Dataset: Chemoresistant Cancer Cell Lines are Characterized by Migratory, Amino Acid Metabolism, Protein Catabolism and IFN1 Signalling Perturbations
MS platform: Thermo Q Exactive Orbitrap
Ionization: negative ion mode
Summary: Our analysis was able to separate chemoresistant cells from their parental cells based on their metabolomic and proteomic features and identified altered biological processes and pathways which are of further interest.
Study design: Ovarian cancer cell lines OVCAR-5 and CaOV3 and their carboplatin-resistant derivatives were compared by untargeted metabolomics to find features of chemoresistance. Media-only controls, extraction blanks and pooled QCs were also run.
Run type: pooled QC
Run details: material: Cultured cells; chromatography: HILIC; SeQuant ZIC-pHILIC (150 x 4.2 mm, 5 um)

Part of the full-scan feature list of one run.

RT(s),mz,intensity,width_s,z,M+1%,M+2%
265,202.108,5.8e7,4,1,10,-
265,217.144,3.8e7,4,1,13,-
265,159.066,3.0e7,4,1,7,-
265,236.092,2.8e7,4,1,11,-
265,123.902,1.5e7,42,-,-,-
265,526.163,1.0e7,4,1,29,-
265,350.117,9.9e6,5,1,24,-
265,114.936,9.3e6,7,-,-,-
265,127.040,7.7e6,3,-,-,-
265,513.153,7.2e6,4,1,34,-
265,275.103,4.9e6,3,-,-,-
265,211.058,4.1e6,4,-,-,-
265,298.189,4.1e6,3,-,-,-
266,226.552,7.4e7,5,2,23,-
266,454.110,4.1e7,5,1,25,10
266,192.066,2.8e7,5,-,-,-
266,376.133,1.5e7,4,1,22,4
266,241.119,7.3e6,4,-,-,-
266,227.549,6.8e6,5,-,-,-
266,423.122,6.1e6,4,-,-,-
266,203.868,5.9e6,11,-,-,-
266,205.867,5.9e6,8,-,-,-
266,516.029,5.0e6,10,-,-,-
266,257.512,3.7e6,9,-,-,-
267,225.160,2.0e7,9,1,14,-
271,194.868,7.0e6,15,1,3,90
272,214.832,1.1e7,17,-,-,-
272,212.834,9.0e6,19,1,3,-
272,125.899,8.7e6,28,1,2,20
272,216.830,4.3e6,18,-,-,-
274,303.765,3.8e6,15,-,-,-
276,371.218,1.2e7,20,-,-,-
278,190.054,8.5e6,13,1,8,-
279,134.865,1.1e7,30,-,-,-
279,132.868,1.0e7,30,-,-,-
279,136.863,3.9e6,31,-,-,-
285,178.051,3.8e6,16,1,14,-
287,221.800,1.3e7,143,-,-,-
296,114.901,1.0e7,144,-,-,-
296,116.899,7.3e6,141,-,-,-
297,209.827,3.6e6,95,-,-,-
299,116.907,1.8e7,78,1,1,-
300,223.798,1.8e7,126,-,-,-
301,225.795,1.1e7,143,-,-,-
301,187.866,8.7e6,89,-,-,-
301,166.054,3.6e6,154,-,-,-
308,205.832,6.5e7,95,-,-,-
308,203.834,5.4e7,89,-,-,-
308,185.868,9.6e6,91,-,-,-
315,120.901,5.8e6,78,-,-,-
317,294.764,4.9e7,100,-,-,-
317,292.767,3.0e7,100,-,-,-
317,296.762,3.0e7,100,-,-,-
317,207.830,2.6e7,93,-,-,-
317,383.697,1.7e7,115,-,-,-
317,118.904,1.7e7,79,-,-,-
317,307.112,1.3e7,41,1,16,4
317,381.699,9.0e6,122,-,-,-
317,298.760,8.1e6,88,-,-,-
317,351.101,4.6e6,39,-,-,-
318,385.695,1.5e7,114,1,5,42
319,228.126,6.6e6,46,-,-,-
320,112.985,4.0e7,85,-,-,-
323,276.799,3.7e6,115,-,-,-
375,472.629,6.1e6,101,1,8,106
375,476.625,4.3e6,114,-,-,-
391,217.850,5.8e6,89,-,-,-
395,234.761,5.5e6,67,-,-,-
395,230.766,4.4e6,70,-,-,-
397,232.763,7.5e6,68,-,-,-
402,219.847,6.6e6,89,-,-,-
404,201.149,3.9e8,29,1,12,1
409,308.780,5.9e6,71,-,-,-
412,129.055,5.9e7,18,1,6,1
421,514.325,1.2e7,26,1,27,-
423,513.328,2.2e7,14,-,-,-
423,451.328,2.1e7,14,1,28,5
424,739.496,1.5e7,12,1,47,12
424,677.494,9.5e6,12,1,45,11
424,115.076,5.3e6,5,1,8,-
425,225.160,6.1e7,6,1,12,4
426,312.730,1.4e7,29,-,-,-
426,159.066,1.1e7,5,1,7,-
426,314.728,1.1e7,13,-,-,-
426,401.663,6.9e6,13,-,-,-
426,403.661,6.9e6,29,-,-,-
426,310.733,6.8e6,29,-,-,-
426,805.384,6.6e6,5,1,53,21
427,202.108,1.4e7,5,1,10,-
427,165.055,9.4e6,4,-,-,-
427,236.092,8.5e6,5,1,14,-
427,350.117,6.0e6,5,1,18,-
427,131.071,4.5e6,5,-,-,-
428,115.040,1.1e8,4,1,5,-
428,371.058,6.1e7,5,1,21,4
428,176.021,1.6e7,5,2,22,-
428,150.989,5.6e6,5,-,-,-
428,241.119,4.9e6,5,1,12,-
428,724.130,4.2e6,5,1,53,-
429,353.048,6.5e8,5,1,20,4
429,178.051,1.1e8,4,1,9,-
429,192.066,6.2e7,4,1,11,-
429,121.029,6.0e7,4,1,7,-
429,190.054,4.8e7,4,1,7,5
429,176.038,4.1e7,4,-,-,-
429,117.055,3.2e7,4,-,-,-
429,134.047,2.9e7,4,1,6,-
429,121.040,2.7e7,5,1,6,-
429,101.060,2.1e7,4,1,6,-
429,172.061,1.5e7,3,1,6,-
429,296.082,1.3e7,4,1,13,-
429,217.144,1.2e7,5,1,11,-
429,513.153,1.1e7,4,1,32,-
429,188.092,8.5e6,4,-,-,-
429,149.027,6.3e6,4,-,-,-
429,158.082,5.4e6,4,-,-,-
429,211.058,5.2e6,5,2,23,-
429,275.103,4.7e6,4,-,-,-
429,128.017,4.4e6,4,-,-,-
429,262.578,3.6e6,4,2,26,-
430,226.552,5.2e7,4,2,26,-
430,454.110,1.8e7,5,-,-,-
430,182.012,1.4e7,8,-,-,-
430,376.133,9.6e6,4,-,-,-
430,114.936,8.2e6,5,-,-,-
430,146.028,7.1e6,4,-,-,-
430,205.867,6.7e6,5,-,-,-
430,203.868,6.5e6,5,-,-,-
430,227.549,4.6e6,4,2,27,-
430,116.934,4.4e6,5,-,-,-
430,165.078,4.4e6,5,-,-,-
430,423.122,3.9e6,4,1,23,-
430,294.799,3.6e6,6,-,-,-
431,214.832,1.1e7,23,-,-,-
432,212.834,9.5e6,22,-,-,-
432,303.765,5.1e6,21,-,-,-
433,216.830,4.2e6,23,-,-,-
434,204.981,2.2e7,16,-,-,-
435,196.866,7.2e6,22,-,-,-
437,285.799,4.0e6,20,-,-,-
438,194.868,7.9e6,22,-,-,-
441,657.316,5.2e6,16,1,34,12
447,472.629,4.8e6,76,1,7,103
462,514.324,5.0e6,68,-,-,-
465,168.066,2.4e7,13,1,9,1
474,292.140,4.2e6,15,-,-,-
482,292.767,3.2e7,165,-,-,-
482,296.762,3.1e7,159,-,-,-
482,383.697,1.7e7,132,-,-,-
482,385.695,1.4e7,133,1,5,45
482,298.760,9.2e6,159,-,-,-
487,381.699,8.5e6,133,-,-,-
490,204.066,4.3e6,15,-,-,-
501,111.020,5.9e6,12,1,5,-
502,179.035,4.6e6,16,1,10,-
503,294.764,5.1e7,159,-,-,-
503,187.866,1.1e7,149,-,-,-
507,178.051,1.3e7,14,1,11,-
507,185.868,1.2e7,149,-,-,-
514,218.103,6.5e7,16,1,10,14
514,437.213,7.1e6,12,1,20,-
514,276.798,4.6e6,148,-,-,-
517,87.008,1.1e7,7,-,-,-
517,132.012,4.6e6,16,-,-,-
517,570.211,4.3e6,12,1,32,22
521,228.126,4.5e7,15,-,-,-
522,307.112,9.8e7,15,1,17,4
522,351.101,3.3e7,15,1,18,-
522,87.008,1.5e7,5,1,4,-
522,229.133,9.9e6,14,1,13,-
522,703.210,7.9e6,12,1,42,17
540,209.827,4.0e6,164,-,-,-
541,130.051,5.4e6,19,1,8,-
544,166.054,4.5e6,181,-,-,-
550,190.072,3.7e6,18,-,-,-
560,112.051,6.6e6,11,1,5,-
560,371.218,4.3e6,40,1,23,-
560,166.018,6.7e6,14,1,5,4
566,205.832,7.4e7,219,-,-,-
566,203.834,6.1e7,219,-,-,-
566,207.830,3.0e7,219,-,-,-
566,181.050,1.9e7,15,1,10,1
568,89.024,4.2e7,5,-,-,-
572,116.899,5.4e6,88,-,-,-
572,514.324,5.4e6,60,-,-,-
577,111.020,5.3e6,13,1,6,-
578,90.027,6.2e6,8,-,-,-
579,481.160,1.4e7,13,1,23,7
579,160.061,7.7e6,18,1,7,-
580,164.071,1.4e8,14,1,10,1
580,372.104,6.3e6,13,-,-,-
581,258.991,4.4e6,11,1,10,50
582,90.027,8.7e6,5,-,-,-
588,90.027,1.2e7,5,-,-,-
598,89.018,4.0e6,14,-,-,-
601,89.014,3.6e6,4,-,-,-
602,89.032,3.6e6,28,-,-,-
609,187.041,1.5e8,30,1,7,1
609,186.045,3.6e7,29,-,-,-
609,277.853,5.8e6,33,-,-,-
